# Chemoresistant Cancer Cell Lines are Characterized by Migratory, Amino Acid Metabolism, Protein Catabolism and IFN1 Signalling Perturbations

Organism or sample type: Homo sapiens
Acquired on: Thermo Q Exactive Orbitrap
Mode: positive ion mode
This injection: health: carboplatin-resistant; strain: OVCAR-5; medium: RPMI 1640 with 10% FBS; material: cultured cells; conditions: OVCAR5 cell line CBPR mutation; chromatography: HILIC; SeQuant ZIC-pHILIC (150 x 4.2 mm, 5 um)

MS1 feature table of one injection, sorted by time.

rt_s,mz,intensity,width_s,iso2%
959,611.869,2.3e6,33,-
959,1083.758,1.6e6,24,-
959,1095.250,1.2e6,26,-
959,447.850,7.9e5,32,-
959,144.967,7.7e5,6,-
960,1031.779,1.4e6,31,-
960,579.865,1.2e6,6,-
960,864.790,1.2e6,22,-
960,717.331,1.1e6,19,-
960,156.083,5.9e5,27,-
961,801.814,2.5e6,30,-
961,549.869,2.2e6,32,-
961,404.233,1.8e6,30,-
961,1178.733,1.7e6,28,-
961,275.914,1.5e6,37,-
961,363.245,1.0e6,6,-
961,664.850,9.6e5,4,-
961,749.803,9.6e5,20,-
961,832.313,9.2e5,22,-
961,234.893,6.2e5,20,-
961,444.906,5.9e5,32,-
962,298.923,1.1e6,35,-
962,128.915,1.0e6,26,-
962,1137.239,6.1e5,15,-
963,381.879,1.0e6,31,-
963,917.765,8.5e5,10,-
963,916.295,8.0e5,5,-
963,864.805,1.0e6,6,-
963,696.853,9.5e5,37,-
963,1096.721,7.4e5,30,-
963,323.851,6.5e5,6,-
963,548.909,6.5e5,9,-
964,128.991,9.2e5,20,-
965,128.943,2.3e6,34,-
965,1081.735,6.9e5,8,-
965,1039.746,6.7e5,9,-
966,902.783,1.4e6,15,-
966,128.967,1.3e6,10,-
966,144.998,8.9e5,10,-
966,714.808,5.6e5,13,-
967,128.939,1.9e6,16,-
967,776.807,1.6e6,11,-
967,734.819,1.3e6,21,-
967,871.780,1.2e6,6,-
967,561.894,1.1e6,42,-
967,955.766,7.4e5,5,-
967,956.749,6.9e5,9,-
967,1112.731,6.5e5,10,-
968,692.825,1.5e6,16,-
968,650.835,1.2e6,17,-
968,703.817,9.4e5,19,-
968,829.791,9.1e5,16,-
968,318.920,6.3e5,18,-
969,460.841,3.1e6,17,-
969,920.771,2.6e6,16,-
969,544.825,2.4e6,16,-
969,1004.753,2.2e6,15,-
969,482.822,2.2e6,15,-
969,376.858,1.5e6,18,-
969,860.788,1.2e6,15,-
969,1256.698,1.1e6,15,-
969,745.809,1.0e6,9,-
969,650.786,1.0e6,13,-
969,703.499,8.7e5,63,-
969,710.813,8.5e5,11,-
969,661.826,7.8e5,14,-
969,588.788,6.4e5,12,-
969,748.764,6.2e5,7,-
969,691.810,5.5e5,6,-
970,284.889,2.3e6,12,-
970,942.751,2.2e6,14,-
970,1110.716,1.3e6,14,-
970,704.800,1.2e6,10,-
970,416.850,1.2e6,13,-
970,452.854,1.2e6,12,-
970,328.854,1.1e6,9,-
970,798.788,8.3e5,5,-
970,390.853,8.2e5,15,-
970,1062.709,7.2e5,9,-
970,1146.692,7.2e5,9,-
970,619.835,7.0e5,14,-
970,679.814,6.1e5,10,-
970,916.726,5.9e5,9,-
971,478.877,3.2e6,14,-
971,306.871,2.9e6,10,-
971,262.907,2.7e6,10,-
971,1088.736,2.0e6,15,-
971,726.781,1.7e6,12,-
971,642.799,1.4e6,12,-
971,183.975,1.4e6,14,-
971,810.764,1.1e6,12,-
971,514.855,1.0e6,8,-
971,474.836,9.6e5,7,-
971,721.805,9.4e5,7,-
971,240.925,9.3e5,5,-
971,944.769,9.2e5,18,-
971,681.834,8.7e5,15,-
971,807.808,7.8e5,22,-
971,368.871,7.4e5,9,-
971,805.786,7.2e5,8,-
